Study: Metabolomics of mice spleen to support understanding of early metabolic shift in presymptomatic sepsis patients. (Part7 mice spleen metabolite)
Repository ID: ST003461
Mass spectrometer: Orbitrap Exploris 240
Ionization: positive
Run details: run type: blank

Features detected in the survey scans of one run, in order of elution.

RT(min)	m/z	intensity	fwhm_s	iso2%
10.25	804.489	7.6e4	13	-
10.25	512.795	7.3e4	15	-
10.25	181.987	7.2e4	7	-
10.26	320.316	2.2e5	4	-
10.26	303.289	1.6e5	5	-
10.26	521.829	9.2e4	13	-
10.26	254.248	7.8e4	3	-
10.26	600.697	7.1e4	10	-
10.26	624.237	7.0e4	14	-
10.26	383.246	6.8e4	3	-
10.26	283.225	6.8e4	7	-
10.26	336.311	6.3e4	5	-
10.27	123.055	9.4e4	73	-
10.27	380.337	7.3e4	4	-
10.27	185.154	6.4e4	5	-
10.28	385.154	3.8e5	5	-
10.28	394.214	1.4e5	3	-
10.28	401.128	8.3e4	3	-
10.28	285.298	7.1e4	9	-
10.28	127.075	6.6e4	10	-
10.28	359.243	6.1e4	3	-
10.28	135.102	5.4e4	5	-
10.29	305.269	1.8e5	5	-
10.29	311.295	1.2e5	18	-
10.29	137.096	9.4e4	63	-
10.29	467.874	6.9e4	4	-
10.29	649.304	6.5e4	15	-
10.30	352.246	9.2e4	3	-
10.30	257.247	6.7e4	6	-
10.30	343.296	6.3e4	5	-
10.30	67.054	5.6e4	5	-
10.31	283.263	3.9e5	96	-
10.31	325.235	1.0e5	5	-
10.31	135.080	7.8e4	7	-
10.31	109.065	7.7e4	44	-
10.31	237.185	7.6e4	31	-
10.31	571.429	7.4e4	6	-
10.31	196.126	5.9e4	7	-
10.32	265.253	8.7e4	20	-
10.32	281.209	7.9e4	5	-
10.32	716.437	7.5e4	18	-
10.32	495.224	6.3e4	9	-
10.32	202.144	6.3e4	5	-
10.32	143.107	5.5e4	5	-
10.33	527.403	1.7e5	18	-
10.33	277.180	9.0e4	98	-
10.33	565.855	8.3e4	26	-
10.33	187.133	8.1e4	19	-
10.33	557.348	7.9e4	18	-
10.33	253.142	7.2e4	24	-
10.33	365.303	6.2e4	14	-
10.33	352.306	5.8e4	6	-
10.34	279.232	1.1e5	46	-
10.34	399.272	8.3e4	5	-
10.34	609.881	7.1e4	5	-
10.34	361.222	6.2e4	7	-
10.34	119.086	6.1e4	5	-
10.36	267.195	8.5e4	53	-
10.37	385.638	9.5e4	17	-
10.37	512.795	7.4e4	20	-
10.37	152.969	6.8e4	5	-
10.37	181.987	6.7e4	9	-
10.37	244.227	6.7e4	12	-
10.37	197.117	5.6e4	4	-
10.38	98.079	9.1e4	22	-
10.38	97.101	8.4e4	13	-
10.38	518.813	7.0e4	21	-
10.39	614.572	6.1e4	6	-
10.40	127.112	1.3e5	36	-
10.41	323.916	7.7e4	17	-
10.41	129.048	6.7e4	7	-
10.41	237.221	6.4e4	15	-
10.41	293.247	6.4e4	7	-
10.42	463.342	1.1e5	7	-
10.42	321.240	8.2e4	3	-
10.42	446.802	8.2e4	13	-
10.42	89.071	7.9e4	15	-
10.42	249.206	7.9e4	58	-
10.42	331.889	7.1e4	10	-
10.42	532.710	6.8e4	7	-
10.42	369.384	5.7e4	5	-
10.43	325.235	8.0e4	9	-
10.44	469.295	7.9e4	11	-
10.44	517.778	7.6e4	19	-
10.44	488.158	7.5e4	10	-
10.44	528.768	6.9e4	5	-
10.44	144.066	6.6e4	5	-
10.44	193.970	6.3e4	6	-
10.46	487.210	2.2e5	5	-
10.46	441.330	1.2e5	3	-
10.46	278.247	8.1e4	11	-
10.46	139.075	7.8e4	30	-
10.46	359.243	7.4e4	16	-
10.46	479.371	7.0e4	5	-
10.47	444.299	3.7e5	4	-
10.47	449.254	3.2e5	5	-
10.47	347.316	1.6e5	5	-
10.47	223.169	8.9e4	53	-
10.47	399.347	6.9e4	18	-
10.47	269.174	5.9e4	5	-
10.48	694.496	1.6e5	22	-
10.48	471.796	1.3e5	3	-
10.48	403.127	1.1e5	3	-
10.48	297.279	1.1e5	33	-
10.48	521.773	9.8e4	16	-
10.48	513.322	9.6e4	34	-
10.48	354.270	7.4e4	28	-
10.48	199.133	6.9e4	10	-
10.49	72.044	7.7e4	45	-
10.49	144.983	6.9e4	5	-
10.49	380.337	6.1e4	3	-
10.50	776.575	1.5e5	9	-
10.50	197.117	7.4e4	6	-
10.50	361.222	7.4e4	6	-
10.50	177.956	7.0e4	9	-
10.50	253.142	6.4e4	3	-
10.51	228.232	4.0e5	7	-
10.51	199.126	8.9e4	54	-
10.51	415.211	8.7e4	18	-
10.51	521.829	8.2e4	4	-
10.51	733.550	7.6e4	3	-
10.51	287.149	7.1e4	9	-
10.51	285.206	6.8e4	3	-
10.52	691.351	9.3e4	5	-
10.52	73.969	7.2e4	7	-
10.52	131.070	6.8e4	9	-
10.52	185.154	6.6e4	12	-
10.52	268.227	6.5e4	15	-
10.52	89.964	6.4e4	9	-
10.52	343.296	6.1e4	6	-
10.53	314.269	1.7e5	5	-
10.53	689.524	1.0e5	9	-
10.53	804.489	7.3e4	11	-
10.53	315.253	6.6e4	8	-
10.54	505.390	1.6e5	22	-
10.54	467.875	8.1e4	40	-
10.54	197.154	7.5e4	8	-
10.55	644.494	4.0e5	6	-
10.55	848.518	1.2e5	7	-
10.55	402.358	7.6e4	24	-
10.55	472.780	6.8e4	5	-
10.55	783.573	5.6e4	6	-
10.56	258.214	8.1e4	24	-
10.56	215.126	7.4e4	5	-
10.58	564.359	8.2e4	20	-
10.58	213.185	7.6e4	34	-
10.58	135.117	7.3e4	24	-
10.58	587.868	6.9e4	7	-
10.58	114.066	6.1e4	5	-
10.58	631.894	6.0e4	4	-
10.58	233.175	5.7e4	9	-
10.59	565.855	9.5e4	15	-
10.59	760.463	8.7e4	22	-
10.59	609.881	7.5e4	15	-
10.59	321.206	6.9e4	3	-
10.59	103.050	6.7e4	8	-
10.59	136.990	6.7e4	24	-
10.60	379.238	4.2e5	5	-
10.60	515.262	3.0e5	5	-
10.60	250.086	2.7e5	5	-
10.60	493.281	2.4e5	5	-
10.60	362.212	1.9e5	5	-
10.60	384.194	1.3e5	4	-
10.60	531.237	1.2e5	4	-
10.60	543.842	9.1e4	46	-
10.60	434.852	9.0e4	26	-
10.60	397.271	7.8e4	7	-
10.60	557.348	7.8e4	19	-
10.60	210.110	7.5e4	6	-
10.60	394.352	7.0e4	10	-
10.60	244.227	5.6e4	8	-
10.61	241.216	1.8e5	8	-
10.61	470.812	1.4e5	7	-
10.61	391.341	1.1e5	3	-
10.61	572.453	9.5e4	3	-
10.61	481.817	9.2e4	10	-
10.61	469.296	7.6e4	12	-
10.61	440.268	5.9e4	7	-
10.61	653.407	5.8e4	3	-
10.62	285.279	7.4e4	5	-
10.62	143.107	6.9e4	23	-
10.62	230.183	6.0e4	11	-
10.63	189.112	1.1e5	24	-
10.63	187.133	1.1e5	7	-
10.63	441.330	1.0e5	3	-
10.63	457.400	7.9e4	3	-
10.63	89.071	7.7e4	16	-
10.63	309.241	7.4e4	6	-
10.63	528.768	7.3e4	7	-
10.64	188.128	2.7e5	6	-
10.64	771.977	1.0e5	4	-
10.64	624.236	8.3e4	26	-
10.64	341.209	8.1e4	3	-
10.64	571.428	7.9e4	7	-
10.64	193.122	7.4e4	15	-
10.64	287.149	7.4e4	5	-
10.64	127.075	7.2e4	16	-
10.64	187.096	6.4e4	14	-
10.64	287.269	6.3e4	23	-
10.65	285.242	4.1e5	5	-
10.65	173.117	2.3e5	9	-
10.65	352.246	1.3e5	5	-
10.65	135.080	1.0e5	9	-
10.65	193.143	7.5e4	23	-
10.65	143.070	7.2e4	15	-
10.65	119.085	6.5e4	5	-
10.66	363.310	9.7e4	5	-
10.66	361.306	9.3e4	3	-
10.66	242.248	7.1e4	5	-
10.66	181.987	6.1e4	7	-
10.68	749.463	1.4e5	7	-
10.68	470.812	1.3e5	15	-
10.68	776.573	1.2e5	5	-
10.68	507.793	9.9e4	4	-
10.68	96.044	8.5e4	20	-
10.68	163.075	7.5e4	9	-
10.68	135.102	6.7e4	4	-
10.69	727.451	1.8e5	6	-
10.69	483.377	1.2e5	20	-
10.69	397.304	8.2e4	3	-
10.69	716.438	6.7e4	9	-
10.69	196.126	5.6e4	5	-
10.70	327.078	8.6e4	37	-
10.70	111.080	7.8e4	11	-
10.70	97.101	7.1e4	5	-
10.70	318.264	6.2e4	5	-
10.71	732.547	2.2e5	6	-
10.71	279.232	1.8e5	9	-
10.71	706.440	9.0e4	5	-
10.71	269.211	8.5e4	51	-
10.71	491.309	8.3e4	16	-
10.71	513.322	7.9e4	10	-
10.71	579.362	7.6e4	13	-
10.72	705.938	2.8e5	5	-
10.72	727.952	1.9e5	5	-
10.72	261.221	1.8e5	5	-
10.72	457.350	1.3e5	4	-
10.72	559.289	1.0e5	4	-
10.72	325.199	9.9e4	12	-
10.72	86.060	8.4e4	55	-
10.72	73.969	7.7e4	7	-
10.73	688.521	3.2e5	6	-
10.73	401.338	1.8e5	5	-
10.73	144.066	7.7e4	4	-
10.73	347.125	7.3e4	11	-
10.73	70.073	6.6e4	18	-
10.73	479.371	6.0e4	9	-
10.74	174.961	9.0e4	5	-
10.74	258.214	7.9e4	9	-
10.74	225.185	7.5e4	9	-
10.74	492.364	7.1e4	5	-
10.75	705.437	3.2e5	5	-
10.75	326.147	5.6e4	6	-
10.76	683.424	3.8e5	6	-
10.76	645.498	1.4e5	5	-
10.76	677.512	8.5e4	79	-
10.76	246.863	7.7e4	32	-
10.76	323.916	7.5e4	6	-
10.76	243.195	6.8e4	13	-
10.76	154.123	5.9e4	8	-
10.77	601.471	1.9e5	4	-
10.77	507.793	1.1e5	10	-
10.77	521.829	1.0e5	13	-
10.77	187.133	7.2e4	9	-
10.77	469.329	6.1e4	9	-
10.78	543.842	9.5e4	9	-
10.78	146.081	9.3e4	81	-
10.78	587.868	8.0e4	7	-
10.78	548.452	7.2e4	11	-
10.80	350.947	8.1e4	24	-
10.81	529.382	8.9e4	3	-
10.81	385.638	8.5e4	22	-
10.81	760.542	7.7e4	3	-
10.81	517.778	7.2e4	16	-
10.81	434.852	6.8e4	8	-
10.82	223.169	9.3e4	69	-
10.82	649.303	8.8e4	16	-
10.82	337.272	7.3e4	8	-
10.83	513.418	1.7e5	7	-
10.83	507.369	1.0e5	5	-
10.83	402.358	7.9e4	14	-
10.83	397.271	7.8e4	5	-
10.84	576.378	3.5e5	5	-
10.84	331.889	6.3e4	7	-
10.85	368.425	3.3e5	66	-
10.85	96.044	7.9e4	11	-
10.85	183.174	7.4e4	19	-
10.85	139.075	6.7e4	11	-
10.86	716.516	1.2e5	7	-
10.86	485.356	1.1e5	5	-
10.86	125.032	7.9e4	18	-
10.87	602.429	7.9e4	5	-
10.87	319.284	7.6e4	8	-
10.87	85.101	6.7e4	13	-
10.87	746.563	6.3e4	5	-
10.87	193.970	6.2e4	11	-
10.87	215.126	6.0e4	6	-
10.88	424.363	3.7e5	7	-
10.88	463.342	1.1e5	5	-
10.88	183.138	9.1e4	55	-
10.88	415.211	8.5e4	22	-
10.88	363.311	8.2e4	4	-
10.88	296.899	8.1e4	20	-
10.88	481.817	7.0e4	9	-
10.88	135.102	6.7e4	7	-
10.88	422.312	6.3e4	7	-
10.88	213.185	5.8e4	3	-
10.89	336.326	3.2e5	12	-
10.89	255.158	8.5e4	53	-
10.89	253.180	7.7e4	3	-
10.89	258.215	7.6e4	5	-
10.89	267.231	7.5e4	15	-
10.91	358.308	1.1e5	10	-
10.91	580.416	8.4e4	5	-
10.91	152.969	6.4e4	5	-
10.92	420.319	1.0e5	84	-
10.92	528.768	6.5e4	6	-
10.93	628.463	2.1e5	7	-
10.93	441.330	2.0e5	4	-
10.93	332.860	8.7e4	65	-
10.93	291.232	7.4e4	7	-
10.93	237.185	7.0e4	29	-
10.93	614.572	6.7e4	6	-
10.93	268.227	6.2e4	9	-
10.94	540.447	3.6e5	6	-
10.94	682.487	1.6e5	224	-
10.94	143.070	7.5e4	5	-
10.94	315.134	7.2e4	42	-
10.94	579.362	6.4e4	5	-
10.94	199.133	5.2e4	4	-
10.95	820.600	1.3e5	3	-
10.95	558.403	9.1e4	4	-
10.95	365.303	8.7e4	30	-
10.95	313.178	7.2e4	5	-
10.95	153.127	6.7e4	5	-
10.95	543.842	6.6e4	6	-
10.96	620.404	2.2e5	5	-
10.96	421.340	1.2e5	3	-
10.97	584.437	2.4e5	7	-
10.97	776.573	2.2e5	5	-
10.97	469.295	9.8e4	15	-
10.97	144.066	8.4e4	13	-
10.97	434.852	8.3e4	7	-
10.97	518.812	6.7e4	9	-
10.97	193.122	6.2e4	4	-
10.98	468.290	1.1e5	4	-
10.98	397.304	9.3e4	5	-
10.98	514.377	8.4e4	7	-
10.98	287.269	7.1e4	14	-
10.98	174.962	6.8e4	4	-
10.98	291.195	6.5e4	7	-
10.99	804.491	9.6e4	11	-
11.00	732.547	3.1e5	5	-
11.00	369.428	9.8e4	45	-
11.00	609.380	9.8e4	32	-
11.00	491.309	9.8e4	11	-
11.00	535.335	9.2e4	58	-
11.00	548.452	7.9e4	16	-
11.00	97.101	6.1e4	7	-
11.01	495.224	7.9e4	34	-
11.01	84.044	7.6e4	13	-
11.01	760.463	6.9e4	24	-
11.03	540.411	2.1e5	6	-
11.03	237.221	1.8e5	6	-
11.03	198.185	8.3e4	101	-
11.03	163.075	7.3e4	20	-
11.03	296.899	7.2e4	9	-
11.04	688.521	4.3e5	5	-
11.04	255.232	4.0e5	6	-
11.04	664.429	1.5e5	4	-
11.04	492.364	1.1e5	7	-
11.04	565.855	9.1e4	15	-
11.04	617.386	7.9e4	6	-
11.04	513.322	7.8e4	6	-
11.04	287.149	7.7e4	10	-
11.04	85.101	7.2e4	9	-
11.04	323.916	6.9e4	20	-
11.04	219.211	6.7e4	4	-
11.04	111.080	6.7e4	10	-
11.04	716.437	6.5e4	14	-
11.05	584.473	2.0e5	6	-
11.05	244.191	8.6e4	39	-
11.05	70.065	7.1e4	16	-
11.06	485.306	3.7e5	5	-
11.06	952.579	1.8e5	7	-
11.06	461.363	1.0e5	14	-
11.06	281.912	7.9e4	25	-
11.06	197.154	7.2e4	15	-
11.06	440.869	6.8e4	8	-
11.06	135.102	6.5e4	11	-
11.06	185.154	6.2e4	10	-
11.07	496.385	1.9e5	6	-
11.07	716.515	1.1e5	4	-
11.07	286.274	9.5e4	9	-
11.07	536.390	8.6e4	12	-
11.07	327.078	8.6e4	7	-
11.07	99.080	7.9e4	34	-
11.07	564.359	7.7e4	11	-
11.08	297.279	8.9e4	34	-
11.08	470.351	8.9e4	7	-
